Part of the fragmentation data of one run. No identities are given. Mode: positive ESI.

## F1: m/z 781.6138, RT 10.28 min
mass/charge,Int.
781.6113,100.0
726.1628,31.9
725.8287,21.5
778.0522,21.5
615.4976,16.0
494.0083,13.0
261.1771,12.7
117.0884,11.7
724.4893,11.7
779.7645,11.7
778.6534,11.1
777.5886,10.7
579.3525,9.8
779.5175,9.4
298.1058,9.1
369.3442,9.1
453.8682,9.1
586.4380,8.5

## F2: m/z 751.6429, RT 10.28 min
mass/charge,Int.
751.6424,100.0
749.5361,28.4
748.5229,11.3
750.0229,9.4
726.1465,8.7
749.0334,8.0
748.4421,6.5
748.0404,5.8
88.0483,5.6
535.3072,5.6
697.4720,5.6
217.1091,5.4
227.2335,5.4
419.0036,5.4
422.9324,5.4
553.3636,5.4
431.1854,5.1
726.1190,5.1

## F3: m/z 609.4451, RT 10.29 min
mass/charge,Int.
609.4428,100.0
262.2527,6.3
606.4501,5.4
606.4156,4.6
270.7154,4.5
607.4013,4.4
137.0953,4.3
192.1385,3.9
561.0068,3.5
598.0856,3.5
181.1680,3.4
217.0956,3.4
607.2659,3.4
607.5690,3.4
569.9998,3.3
207.0301,3.2
496.2166,3.2
121.0588,3.1

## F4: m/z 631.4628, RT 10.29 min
mass/charge,Int.
631.4586,100.0
629.4435,18.0
214.1212,17.0
629.4913,16.0
438.5123,10.8
270.9877,10.5
384.2027,9.5
624.1218,9.5
197.0762,8.8
83.0185,8.2
323.2702,8.2
211.2367,7.8
416.2761,7.8
437.2985,7.8
181.0472,7.5
467.2879,7.5
590.0121,7.5
353.2115,7.2

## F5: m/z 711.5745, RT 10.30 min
mass/charge,Int.
711.5712,100.0
708.4844,11.3
709.5391,8.5
243.0659,6.6
277.1399,6.6
352.1946,6.2
250.8994,5.5
559.5421,5.5
108.0857,5.3
583.8884,5.1
495.2445,4.9
655.0673,4.9
680.0038,4.9
687.4578,4.7
709.4330,4.7
709.7151,4.7
349.1969,4.5
203.0490,4.3

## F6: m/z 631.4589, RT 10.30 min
mass/charge,Int.
631.4535,100.0
335.2610,9.8
608.4336,8.9
629.4264,8.6
629.2221,8.4
479.3091,7.8
338.1173,7.1
586.0360,6.9
123.0364,6.2
250.0186,6.2
557.1876,6.2
438.4994,6.0
628.4667,6.0
155.0706,5.5
555.2804,5.5
610.5944,5.5
295.0874,5.1
471.2834,5.1

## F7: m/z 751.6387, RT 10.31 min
mass/charge,Int.
751.6385,100.0
749.0314,44.2
748.5320,39.1
749.5511,17.3
726.1606,14.2
283.2641,12.4
750.0403,9.8
710.0249,9.3
220.0250,8.9
641.9438,7.8
749.2277,7.8
749.5107,7.8
508.3659,7.3
685.2119,7.1
169.1201,6.9
616.7337,6.9
725.4700,6.7
748.0302,6.4

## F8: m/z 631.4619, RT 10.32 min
mass/charge,Int.
631.4565,100.0
628.7650,9.4
628.9831,7.0
366.9643,6.1
323.1599,5.5
589.0306,5.5
629.1084,5.5
425.0908,5.3
587.3534,5.1
629.4595,4.9
629.9297,4.9
628.9472,4.7
217.0239,4.5
132.9864,4.3
211.1024,4.3
85.0989,4.1
437.4546,4.1
629.8560,4.1

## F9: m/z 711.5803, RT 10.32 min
mass/charge,Int.
711.5767,100.0
709.9752,22.0
709.7427,13.5
379.7378,10.9
192.1477,8.3
368.2170,8.3
709.5551,8.1
81.0285,7.4
581.0493,7.4
511.8176,7.0
518.3033,7.0
708.1812,7.0
255.1593,6.5
619.4039,6.5
279.2014,6.3
472.3751,6.1
133.9857,5.7
533.0197,5.7

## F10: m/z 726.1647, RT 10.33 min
mass/charge,Int.
726.1665,100.0
685.4346,34.2
723.4913,14.2
686.4390,11.7
724.2076,9.5
724.1663,8.9
724.5246,8.3
680.8004,8.2
302.2031,7.8
228.0405,7.6
161.0121,7.2
375.1637,7.2
724.5698,6.8
631.1523,6.4
662.4343,6.4
664.4340,6.4
638.7527,6.2
389.2450,6.0

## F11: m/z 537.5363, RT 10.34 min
mass/charge,Int.
282.2794,100.0
537.5389,71.2
299.3007,25.6
283.2779,15.6
281.2924,13.7
535.2560,8.3
345.1491,6.8
138.0664,5.3
180.0769,4.8
202.1185,4.8
348.9879,4.8
534.3105,4.6
311.1484,4.4
498.5622,4.4
295.1140,4.3
477.3060,4.3
203.0398,4.1
266.1545,4.1

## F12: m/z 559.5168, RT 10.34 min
mass/charge,Int.
559.5193,100.0
557.4026,2.2
217.0993,1.4
369.2598,1.4
81.0320,1.3
197.0850,1.3
371.1953,1.3
556.2658,1.3
214.1229,1.1
366.1650,1.1
556.4221,1.1
151.1216,1.0
155.1052,1.0
173.0795,1.0
365.1452,1.0
425.9996,0.9
149.0742,0.8
280.9660,0.8

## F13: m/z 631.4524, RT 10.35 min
mass/charge,Int.
631.4559,100.0
287.0002,15.0
233.0717,12.1
629.3004,10.9
221.1285,8.9
312.1149,8.9
201.0763,8.6
249.1196,8.3
545.6922,8.3
621.4789,8.3
453.0058,8.0
628.7583,8.0
209.0381,6.5
336.1519,6.5
235.0303,5.9
237.1847,5.9
251.0390,5.6
463.1837,5.6

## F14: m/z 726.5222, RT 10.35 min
mass/charge,Int.
723.5073,100.0
686.4387,84.6
724.8472,84.6
685.4307,80.8
723.3597,78.2
724.0115,78.2
724.5334,66.7
724.7374,66.7
214.1231,64.1
723.8611,62.8
192.1344,53.8
373.2453,53.8
537.5430,53.8
282.2731,52.6
496.3428,52.6
87.0438,51.3
706.7980,50.0
186.1202,46.2

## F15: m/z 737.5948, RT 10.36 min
mass/charge,Int.
737.5912,100.0
735.4954,29.4
735.0259,18.2
734.8135,15.8
734.0316,15.1
735.8303,14.8
735.1638,10.9
734.5132,10.5
272.1883,10.2
734.8939,9.7
337.1664,9.0
253.1817,8.3
734.5487,8.0
99.0789,7.3
177.0027,7.1
382.2415,7.1
733.8571,7.1
81.0278,6.8

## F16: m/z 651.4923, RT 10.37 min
mass/charge,Int.
651.4869,100.0
648.9485,40.3
647.9365,19.6
648.4510,17.6
649.4391,15.3
649.4909,12.2
649.5458,10.5
649.9660,9.9
123.0456,8.8
297.2719,8.5
342.1926,8.5
647.4305,8.2
159.9900,7.4
321.1277,7.4
355.2499,7.4
103.0733,7.1
648.1873,7.1
318.9783,6.8

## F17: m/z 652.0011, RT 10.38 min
mass/charge,Int.
648.9434,100.0
649.9882,69.2
649.4528,67.1
650.4742,51.7
453.2141,47.3
648.4359,47.3
305.1942,40.7
329.0383,36.3
191.0241,31.9
417.2184,29.7
608.1496,28.6
438.7897,26.4
269.1374,24.2
299.2984,24.2
254.9777,23.1
270.0300,23.1
295.0036,23.1
460.2154,23.1

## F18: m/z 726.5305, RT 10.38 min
mass/charge,Int.
685.4376,100.0
724.5363,37.9
724.0128,29.3
192.1345,26.4
282.2784,25.3
214.1133,23.0
265.1126,23.0
723.5140,21.3
687.4502,20.7
723.6808,19.5
281.2982,18.4
286.8583,18.4
547.3578,18.4
325.2206,17.2
559.0329,17.2
686.4431,17.2
722.2802,17.2
322.7022,16.7

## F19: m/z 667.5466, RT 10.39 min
mass/charge,Int.
667.5508,100.0
665.9756,8.7
173.0839,6.3
665.4728,6.2
664.4644,5.5
609.5193,5.3
537.5422,4.9
626.0980,4.9
306.8675,4.6
505.3174,4.5
195.0126,4.3
333.1856,4.3
361.1848,4.2
370.3126,4.2
89.0615,3.9
91.0553,3.9
560.5393,3.8
286.0708,3.6

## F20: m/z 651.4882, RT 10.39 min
mass/charge,Int.
651.4886,100.0
123.0402,23.8
648.4600,23.8
649.9680,16.7
649.5402,16.3
649.2019,14.5
466.7978,14.1
323.3096,13.7
648.9586,13.7
410.2220,13.2
640.6556,12.8
647.9395,12.3
648.6863,12.3
151.0671,11.9
190.9041,11.5
186.9044,11.0
214.1196,10.6
345.1512,10.6

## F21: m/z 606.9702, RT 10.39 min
mass/charge,Int.
605.4155,100.0
214.1260,44.6
81.0279,39.6
482.0848,38.6
546.6831,35.6
606.9721,33.7
115.9656,30.7
587.1702,28.7
293.0029,27.7
247.1720,26.7
250.1479,26.7
415.2412,26.7
283.1067,25.7
203.0225,24.8
113.1303,23.8
125.1306,23.8
302.2766,23.8
473.2830,23.8

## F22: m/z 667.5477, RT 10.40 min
mass/charge,Int.
667.5502,100.0
665.4727,11.8
665.9808,5.2
608.3956,4.2
327.1747,3.8
164.1088,3.5
428.3755,3.4
439.2846,3.2
315.1457,3.1
331.7216,3.1
561.5032,3.1
664.9418,3.1
652.4078,3.0
139.0711,2.9
628.9664,2.8
191.9820,2.7
371.8971,2.7
489.0590,2.7

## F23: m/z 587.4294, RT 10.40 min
mass/charge,Int.
587.4291,100.0
90.9756,10.4
585.3018,9.2
301.0628,8.5
585.0421,7.7
309.3195,7.5
132.9871,7.0
119.0504,6.8
291.1502,6.8
217.0823,6.5
354.9797,6.5
357.2617,6.3
387.1539,6.3
510.9895,6.1
195.0972,5.8
546.8907,5.8
255.1220,5.3
278.9843,5.3

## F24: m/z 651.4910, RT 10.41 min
mass/charge,Int.
651.4918,100.0
649.9728,15.9
649.4576,15.0
648.4518,13.1
407.7773,12.8
315.2057,11.6
648.9382,9.7
271.1552,8.8
85.1014,8.4
169.0289,7.8
640.4946,7.8
150.9970,7.5
212.9945,6.9
255.1140,6.9
411.1634,6.6
649.6340,6.6
148.9813,6.2
295.0827,6.2

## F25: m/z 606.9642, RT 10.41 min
mass/charge,Int.
604.9277,100.0
454.0410,94.4
414.4248,91.7
181.0804,86.1
85.1003,80.6
282.2800,77.8
101.0940,75.0
148.0519,75.0
193.1119,75.0
329.2289,75.0
396.3956,75.0
311.1408,72.2
547.8646,72.2
119.0083,69.5
222.9773,63.9
135.0050,61.1
381.1080,61.1
442.1734,61.1

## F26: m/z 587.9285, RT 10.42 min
mass/charge,Int.
587.9365,100.0
586.4254,20.4
586.0511,15.9
585.4365,8.1
135.0390,7.8
424.1680,7.8
176.1183,7.6
237.1419,7.3
249.1542,7.3
310.3119,7.3
192.9990,7.0
586.1544,7.0
101.0708,6.8
585.3469,6.5
585.5172,6.5
337.1436,6.3
378.9680,6.3
400.1941,6.3

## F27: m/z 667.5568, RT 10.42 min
mass/charge,Int.
132.9862,100.0
665.1177,91.7
665.9536,70.8
326.3183,68.8
255.1231,66.7
239.9830,64.6
174.1258,62.5
249.9827,62.5
445.3235,58.4
177.1443,54.2
351.2018,54.2
419.1937,52.1
476.8508,52.1
549.2245,50.0
308.1165,47.9
622.9233,47.9
652.4058,47.9
279.1106,45.8

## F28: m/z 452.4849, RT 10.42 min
mass/charge,Int.
452.4807,100.0
214.1192,17.0
210.0871,7.9
263.1252,7.2
261.1942,6.4
221.1039,5.9
196.0627,5.7
351.1701,5.7
389.1843,5.7
252.9686,5.4
263.1612,5.4
450.2050,5.4
450.2539,5.4
207.0677,5.2
299.8110,5.2
132.9740,4.9
187.1088,4.9
265.1599,4.7

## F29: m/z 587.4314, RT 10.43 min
mass/charge,Int.
587.4309,100.0
255.0891,6.6
251.0784,6.0
136.0466,4.4
319.1523,4.4
585.3478,4.4
256.0544,4.2
81.0332,4.1
503.2986,4.1
270.0673,4.0
216.9242,3.8
264.1983,3.7
191.1075,3.6
192.1407,3.3
268.1192,3.3
492.3434,3.2
501.4230,3.2
558.0255,3.2

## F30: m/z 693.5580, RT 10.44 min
mass/charge,Int.
693.5634,100.0
690.8043,8.8
691.4849,7.7
668.1269,5.8
691.3173,5.6
137.0576,5.4
478.9664,5.4
691.8029,5.4
307.1537,5.3
95.0915,5.1
281.1359,4.9
413.2862,4.9
224.9093,4.7
536.5332,4.7
691.5561,4.7
175.1282,4.6
311.2818,4.6
448.3167,4.6
